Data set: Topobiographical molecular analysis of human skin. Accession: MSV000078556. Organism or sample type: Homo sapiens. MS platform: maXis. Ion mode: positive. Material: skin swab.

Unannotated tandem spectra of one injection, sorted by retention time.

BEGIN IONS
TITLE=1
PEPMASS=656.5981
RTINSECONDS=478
89.059 14
107.084 12
111.113 12
133.088 27
177.118 15
221.138 11
261.126 12
265.165 20
313.308 18
314.313 13
327.205 12
337.110 25
338.105 16
339.110 18
342.344 11
357.333 14
383.354 14
385.241 12
415.259 42
464.103 12
639.499 100
640.508 54
END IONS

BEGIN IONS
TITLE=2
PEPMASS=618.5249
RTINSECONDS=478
109.062 73
135.013 97
142.115 67
155.187 70
218.096 87
257.961 73
270.709 87
279.952 77
281.248 77
286.228 77
313.949 70
337.109 73
341.238 67
365.136 100
381.111 70
395.015 67
395.240 77
435.281 83
453.042 73
457.309 67
502.283 67
615.522 70
END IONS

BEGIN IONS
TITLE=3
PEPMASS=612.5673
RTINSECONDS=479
131.069 4
133.086 16
177.112 15
221.139 7
265.166 6
266.168 4
283.178 6
313.310 21
314.309 5
357.335 15
358.332 5
371.228 23
507.425 5
551.451 5
595.477 100
596.480 47
597.489 7
END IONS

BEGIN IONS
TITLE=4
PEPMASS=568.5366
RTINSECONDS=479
133.086 10
134.092 4
161.117 4
177.112 12
221.137 5
225.262 4
265.167 6
283.174 7
313.308 9
327.200 16
357.336 9
507.427 5
551.453 100
552.455 19
553.457 8
END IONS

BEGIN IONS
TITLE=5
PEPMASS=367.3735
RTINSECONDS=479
145.102 5
365.136 100
END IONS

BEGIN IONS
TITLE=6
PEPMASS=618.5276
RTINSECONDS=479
109.102 62
125.099 79
209.111 71
211.155 62
214.956 65
215.093 68
217.075 56
279.164 76
282.249 59
282.275 59
307.156 50
337.102 100
359.218 62
399.830 74
510.452 56
598.492 62
599.449 56
615.394 56
616.355 62
616.507 50
616.571 44
616.938 71
END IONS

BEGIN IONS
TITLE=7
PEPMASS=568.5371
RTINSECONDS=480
133.085 11
177.111 10
221.139 5
313.311 10
327.200 14
357.336 7
551.452 100
552.456 26
553.457 7
END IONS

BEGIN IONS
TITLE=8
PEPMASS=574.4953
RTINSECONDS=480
113.094 29
132.990 27
141.119 30
221.136 29
255.244 34
261.109 33
299.145 27
324.201 29
335.190 31
337.103 100
338.106 39
365.134 49
366.140 27
472.881 27
528.999 30
530.903 33
531.310 27
532.672 27
541.413 27
554.457 49
568.183 27
571.325 30
END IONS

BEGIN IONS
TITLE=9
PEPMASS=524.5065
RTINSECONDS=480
117.089 5
133.087 16
177.114 11
265.163 5
283.175 36
313.309 11
314.317 6
357.333 5
365.128 4
419.385 6
463.396 5
507.425 100
507.488 4
508.426 42
509.436 8
522.225 4
END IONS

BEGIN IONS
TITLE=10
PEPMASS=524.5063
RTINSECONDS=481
133.086 16
177.112 13
283.175 21
284.179 5
313.310 12
357.335 8
507.425 100
508.429 40
509.433 8
END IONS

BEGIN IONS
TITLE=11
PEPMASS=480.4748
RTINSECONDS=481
133.085 12
177.113 8
239.149 27
313.310 8
357.337 6
463.399 100
464.404 25
465.406 8
END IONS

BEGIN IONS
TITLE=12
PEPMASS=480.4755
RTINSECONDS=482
133.086 15
177.112 6
239.149 22
313.310 5
463.400 100
464.403 25
465.405 6
END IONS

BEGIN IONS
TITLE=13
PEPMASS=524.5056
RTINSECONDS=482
133.086 10
177.111 10
183.214 5
283.173 11
313.310 10
357.337 6
419.369 6
463.402 6
507.424 100
508.428 40
509.431 7
END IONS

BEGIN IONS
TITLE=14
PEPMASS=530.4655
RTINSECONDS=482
113.060 80
172.987 63
199.150 63
245.131 67
259.150 63
279.231 70
321.119 63
324.262 67
327.283 63
327.323 67
342.303 67
365.140 70
407.194 83
449.309 63
485.805 63
497.379 100
527.374 87
END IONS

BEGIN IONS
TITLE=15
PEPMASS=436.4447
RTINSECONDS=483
133.087 8
177.111 9
195.123 45
196.126 6
313.313 9
314.314 4
419.372 100
420.375 32
421.375 5
END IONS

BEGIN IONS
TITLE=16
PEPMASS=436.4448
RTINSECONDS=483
133.086 13
177.112 7
195.123 32
313.306 4
419.374 100
420.376 27
END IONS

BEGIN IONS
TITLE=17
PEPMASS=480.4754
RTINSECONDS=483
133.086 13
177.113 6
225.259 6
239.149 21
313.309 10
435.371 4
463.399 100
464.404 37
465.405 8
END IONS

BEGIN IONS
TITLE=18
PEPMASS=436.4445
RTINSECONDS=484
133.086 17
177.112 7
195.123 41
313.306 7
419.373 100
420.376 24
421.377 5
END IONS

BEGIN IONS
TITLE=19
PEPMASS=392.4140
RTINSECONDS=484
107.071 5
133.085 34
151.096 87
152.098 13
155.181 4
183.210 4
195.124 5
225.255 8
313.307 7
314.311 6
375.346 100
376.348 28
END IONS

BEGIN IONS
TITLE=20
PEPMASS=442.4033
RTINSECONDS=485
101.057 56
105.067 61
109.997 78
125.055 53
191.174 64
199.153 53
227.200 67
307.138 61
309.319 64
313.252 61
355.310 61
359.309 72
424.370 97
425.379 53
440.311 100
END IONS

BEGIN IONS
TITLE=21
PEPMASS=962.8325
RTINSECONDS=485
99.086 47
117.091 75
173.151 100
177.115 40
191.165 39
227.167 39
231.196 54
232.200 42
233.211 39
245.156 40
298.128 39
347.286 74
367.275 42
397.333 42
407.285 51
493.345 37
521.406 46
597.460 56
621.286 42
778.478 42
823.568 39
945.707 75
END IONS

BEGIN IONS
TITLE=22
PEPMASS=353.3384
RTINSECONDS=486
218.912 37
219.065 37
228.066 53
313.286 43
331.302 100
351.217 47
END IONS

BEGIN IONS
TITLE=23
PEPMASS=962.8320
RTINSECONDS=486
115.060 18
115.111 63
135.045 18
141.114 19
164.142 19
173.154 92
174.157 27
175.130 42
191.169 23
231.194 100
289.238 37
291.222 27
347.278 42
349.251 19
405.323 23
407.300 31
463.356 21
483.341 21
730.868 29
945.711 47
946.716 21
959.582 27
END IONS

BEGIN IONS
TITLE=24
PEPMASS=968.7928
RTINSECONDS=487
109.100 25
117.080 26
135.044 26
148.928 24
173.158 26
174.158 25
226.152 23
231.191 26
249.110 25
309.284 21
311.225 21
349.291 24
365.142 21
409.742 27
526.277 22
623.419 34
711.429 24
812.508 21
816.514 24
964.746 100
965.743 46
966.758 33
END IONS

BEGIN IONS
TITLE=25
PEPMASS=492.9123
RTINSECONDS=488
115.112 23
117.090 26
173.155 100
174.157 24
175.138 19
214.154 18
233.174 15
244.161 13
269.715 24
270.217 12
272.198 27
294.179 14
330.251 23
481.870 57
482.372 64
482.878 30
484.346 72
484.553 13
484.852 47
485.357 23
490.381 37
490.893 16
END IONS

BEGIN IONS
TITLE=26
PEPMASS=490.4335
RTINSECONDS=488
115.110 17
173.152 69
174.156 15
175.134 26
185.133 15
214.159 14
231.198 33
233.171 14
243.174 27
289.248 18
301.716 14
309.274 14
313.280 17
330.247 14
388.788 15
453.336 18
474.353 15
481.871 100
482.371 94
484.346 92
484.853 47
485.351 21
END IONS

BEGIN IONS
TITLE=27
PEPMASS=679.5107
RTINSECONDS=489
337.105 69
338.105 12
339.112 5
365.135 100
366.137 23
367.149 5
434.071 4
641.469 6
676.467 4
677.458 6
END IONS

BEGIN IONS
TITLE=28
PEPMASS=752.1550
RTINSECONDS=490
115.113 58
175.134 91
184.058 47
200.136 51
209.120 51
233.179 60
237.157 51
271.265 47
277.026 49
325.276 58
337.103 100
337.224 49
356.300 49
365.131 74
390.161 49
453.452 51
566.341 60
648.143 53
665.169 65
731.524 51
733.693 51
750.477 95
END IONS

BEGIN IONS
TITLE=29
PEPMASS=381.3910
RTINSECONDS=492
91.057 30
107.086 62
121.100 48
128.061 31
131.086 77
133.100 56
135.117 51
143.096 33
145.101 77
147.115 48
151.149 33
159.116 100
161.130 48
165.163 40
173.130 45
187.147 46
191.180 30
199.148 37
213.158 37
217.087 30
223.095 31
357.190 32
END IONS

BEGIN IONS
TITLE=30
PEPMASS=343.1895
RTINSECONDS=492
105.034 55
106.038 9
107.086 7
108.054 6
123.943 7
163.075 100
164.079 19
167.105 6
261.109 11
273.218 5
277.191 8
293.022 6
325.258 7
END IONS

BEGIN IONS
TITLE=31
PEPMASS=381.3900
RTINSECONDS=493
106.074 29
115.056 31
119.085 67
131.084 29
133.102 100
134.109 42
135.117 36
137.132 75
145.101 58
157.099 39
179.182 33
185.128 57
199.152 68
227.184 33
233.072 38
241.199 38
261.255 43
283.188 31
288.276 54
323.186 39
344.256 36
366.417 33
END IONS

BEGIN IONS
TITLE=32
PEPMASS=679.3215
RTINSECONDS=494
337.105 43
338.107 16
365.136 100
366.138 18
367.143 7
END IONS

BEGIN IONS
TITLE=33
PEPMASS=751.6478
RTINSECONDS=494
115.075 27
118.097 41
133.104 20
159.132 25
173.149 58
217.087 22
231.197 24
233.169 23
289.236 21
335.248 22
338.104 24
351.114 22
365.144 41
387.300 22
449.385 23
487.344 24
505.374 25
710.904 21
743.062 23
746.012 22
746.539 25
749.477 100
END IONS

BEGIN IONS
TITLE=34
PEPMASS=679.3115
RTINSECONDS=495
337.104 51
338.108 13
339.118 4
365.136 100
365.227 5
366.139 35
END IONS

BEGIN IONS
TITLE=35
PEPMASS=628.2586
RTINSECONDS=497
207.034 11
223.063 35
225.040 26
227.040 10
250.968 13
281.051 12
285.012 12
297.089 11
299.061 28
300.062 8
301.061 13
355.070 23
356.079 14
371.102 100
372.101 28
373.098 18
375.089 8
430.094 13
445.121 22
446.119 13
447.119 8
448.111 8
END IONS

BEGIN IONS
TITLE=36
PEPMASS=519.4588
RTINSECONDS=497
117.088 10
173.154 29
174.160 15
175.136 13
231.198 14
233.175 17
269.713 9
270.218 12
270.244 8
272.198 8
273.181 9
289.238 8
385.818 10
422.280 8
465.328 8
510.891 100
511.389 69
511.891 20
512.399 11
513.367 45
513.871 13
514.372 12
END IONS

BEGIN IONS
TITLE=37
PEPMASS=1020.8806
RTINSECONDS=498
97.068 43
116.114 47
117.095 47
123.941 47
160.145 43
173.153 74
174.150 43
211.100 55
233.202 47
241.154 55
291.231 43
365.135 62
366.128 47
469.174 45
491.311 43
519.376 51
521.408 43
545.240 43
1003.756 51
1004.740 92
1010.002 49
1020.884 100
END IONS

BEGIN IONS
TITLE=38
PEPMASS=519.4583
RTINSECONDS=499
115.113 29
117.091 16
173.153 47
174.159 10
175.134 8
214.158 15
231.197 25
232.204 10
233.173 22
269.717 18
270.223 17
270.722 11
272.196 14
298.736 14
356.773 9
492.047 11
510.896 100
511.393 73
511.893 36
513.370 61
513.872 32
514.369 14
END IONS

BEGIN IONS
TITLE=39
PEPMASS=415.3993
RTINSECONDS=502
91.055 52
105.067 57
109.100 89
112.893 50
113.096 48
117.069 43
123.082 100
123.121 43
137.132 43
141.109 45
162.911 48
199.173 43
206.972 43
271.199 45
273.029 57
278.869 45
329.001 45
396.429 68
398.348 48
413.182 50
413.292 89
413.327 75
END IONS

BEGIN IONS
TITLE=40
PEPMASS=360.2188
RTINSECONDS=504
105.033 29
106.038 7
163.075 100
164.079 10
END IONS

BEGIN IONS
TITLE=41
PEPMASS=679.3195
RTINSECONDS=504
175.134 4
337.104 63
338.108 14
339.113 4
365.136 100
366.140 29
END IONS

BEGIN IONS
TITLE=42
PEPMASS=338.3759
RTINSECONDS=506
93.069 29
97.101 30
111.114 59
128.115 33
139.121 32
142.120 33
143.134 37
153.126 46
163.154 30
209.188 47
233.230 30
240.236 50
241.231 32
251.242 58
254.250 45
279.261 30
285.236 34
303.305 93
304.304 49
321.315 100
322.318 47
336.331 30
END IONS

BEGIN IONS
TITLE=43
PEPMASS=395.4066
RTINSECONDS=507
91.049 41
93.077 43
103.058 38
105.070 86
117.069 38
119.086 62
123.120 43
128.063 63
131.086 54
133.101 100
134.105 43
145.099 78
155.088 40
159.117 75
173.142 46
175.149 41
185.131 54
189.170 41
195.123 57
241.191 71
269.224 48
283.247 48
END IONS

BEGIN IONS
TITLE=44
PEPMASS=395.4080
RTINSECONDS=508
95.086 30
105.070 30
117.071 25
119.085 42
131.084 36
133.100 65
145.100 74
146.106 32
147.118 49
157.101 36
159.116 100
160.121 28
161.132 25
173.134 37
185.135 26
187.150 32
199.147 27
213.164 25
241.194 42
255.212 35
275.276 51
289.289 25
END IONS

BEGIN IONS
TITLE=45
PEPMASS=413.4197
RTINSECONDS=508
125.132 7
129.070 7
134.102 7
145.100 13
147.114 8
151.122 8
159.117 17
160.121 10
161.132 10
175.150 10
177.129 15
187.142 8
213.161 9
233.224 9
235.238 9
241.194 7
255.210 9
301.137 12
353.318 8
395.368 100
396.369 35
411.361 19
END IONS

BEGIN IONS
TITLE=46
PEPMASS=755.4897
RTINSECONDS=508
173.155 13
231.194 4
243.184 6
365.134 100
366.139 19
367.140 8
413.266 5
END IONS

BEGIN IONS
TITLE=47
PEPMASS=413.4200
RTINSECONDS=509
91.054 19
106.074 22
107.088 14
117.070 13
121.100 19
131.090 13
143.085 13
159.115 26
160.123 18
161.133 15
173.135 21
177.126 14
187.145 20
215.179 16
255.206 36
274.227 13
297.251 15
301.136 19
353.314 13
395.366 100
396.372 31
411.363 31
END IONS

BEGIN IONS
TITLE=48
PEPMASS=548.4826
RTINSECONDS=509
115.110 31
117.091 30
159.141 12
173.153 47
231.197 19
232.194 10
243.177 15
269.719 28
272.194 15
289.235 11
290.238 12
295.224 15
298.738 29
337.105 13
369.263 9
539.912 100
540.413 88
540.915 36
541.414 17
541.866 9
542.384 42
542.892 11
END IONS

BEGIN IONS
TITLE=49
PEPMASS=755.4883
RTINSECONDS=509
115.113 9
125.946 9
173.157 9
214.166 8
231.201 8
233.175 12
269.718 9
270.715 8
313.241 8
348.232 8
365.136 100
366.143 23
367.153 8
371.209 8
387.299 8
414.440 8
483.856 10
540.770 8
743.049 8
752.061 10
752.534 8
752.583 15
END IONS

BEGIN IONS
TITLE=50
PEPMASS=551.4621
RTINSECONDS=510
115.113 33
116.116 13
173.153 30
231.197 25
243.174 12
269.720 13
272.197 34
289.237 15
290.237 16
295.227 20
296.234 13
298.744 28
328.263 12
539.913 78
540.414 99
540.917 38
542.391 67
542.891 28
548.425 36
548.924 100
549.430 56
549.925 12
END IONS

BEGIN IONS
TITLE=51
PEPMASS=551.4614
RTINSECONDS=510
115.112 37
117.091 24
173.152 54
174.157 16
231.195 32
233.172 15
241.203 15
243.174 19
269.722 23
270.218 15
295.226 19
298.744 22
539.913 82
540.415 81
540.914 40
542.388 71
542.894 50
543.397 18
548.429 93
548.928 100
549.430 53
549.926 23
END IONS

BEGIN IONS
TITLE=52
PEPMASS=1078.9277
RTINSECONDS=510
115.073 58
115.109 55
173.156 100
231.198 92
239.902 50
289.235 84
366.134 74
409.211 63
463.357 50
473.327 53
478.283 50
604.341 50
827.532 55
893.048 66
1061.760 37
1062.784 45
1063.878 60
1075.022 55
1075.146 50
END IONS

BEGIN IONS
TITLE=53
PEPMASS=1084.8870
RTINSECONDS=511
165.927 22
218.051 20
226.939 24
233.173 21
255.231 23
395.160 21
479.362 21
590.743 24
668.994 19
741.440 20
880.845 25
1062.809 16
1079.812 40
1080.831 100
1081.283 24
1081.832 60
1082.699 15
1082.823 17
1084.899 26
END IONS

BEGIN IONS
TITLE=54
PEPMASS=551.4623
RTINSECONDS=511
115.111 45
117.090 24
173.152 70
174.158 17
175.132 19
214.157 26
231.198 31
233.176 16
243.175 28
269.718 25
272.194 24
301.217 29
539.914 72
540.415 76
540.916 29
542.390 77
542.893 37
543.390 16
548.427 85
548.928 100
549.431 40
549.932 26
END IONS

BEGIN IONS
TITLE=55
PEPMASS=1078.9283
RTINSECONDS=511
99.078 43
115.111 59
121.069 50
125.097 57
129.985 48
173.160 45
231.196 100
232.192 45
247.184 66
289.234 64
562.902 43
768.797 43
776.487 43
909.588 52
965.138 43
1061.772 64
1061.846 43
1064.663 43
1070.562 52
1076.730 48
END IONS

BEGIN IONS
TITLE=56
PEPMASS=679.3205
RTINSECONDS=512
337.105 61
338.105 7
365.136 100
366.138 31
END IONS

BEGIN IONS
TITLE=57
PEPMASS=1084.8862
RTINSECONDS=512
161.102 26
173.156 25
184.890 26
198.971 25
209.126 23
247.031 25
277.152 30
277.224 28
365.130 19
527.792 28
535.392 26
733.547 23
762.520 16
1070.185 25
1079.760 18
1079.839 46
1080.734 24
1080.807 100
1081.839 69
1082.812 46
END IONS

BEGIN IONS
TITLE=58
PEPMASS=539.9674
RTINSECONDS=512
115.112 55
117.089 31
173.153 100
174.158 20
214.153 33
231.195 54
232.195 21
233.175 39
243.176 19
269.717 31
272.197 19
272.697 22
289.240 37
290.244 18
298.741 32
327.753 20
347.287 20
359.258 20
365.283 17
405.319 20
537.404 21
538.428 24
END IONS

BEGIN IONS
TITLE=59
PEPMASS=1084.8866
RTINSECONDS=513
129.071 29
199.987 22
221.157 24
268.209 22
312.098 23
337.111 23
430.111 26
547.429 22
603.359 22
708.414 25
715.252 28
832.590 22
835.610 24
950.469 23
1079.826 29
1080.812 100
1081.747 23
1081.834 57
1082.786 22
1082.862 20
END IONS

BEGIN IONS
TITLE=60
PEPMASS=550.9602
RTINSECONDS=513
115.110 19
117.092 9
173.153 34
214.156 14
231.195 20
233.173 8
243.176 10
269.718 11
272.194 9
289.238 7
298.742 11
301.216 12
327.761 9
388.277 7
539.912 61
540.415 44
540.914 20
542.391 42
542.894 14
548.427 100
548.928 58
549.428 26
END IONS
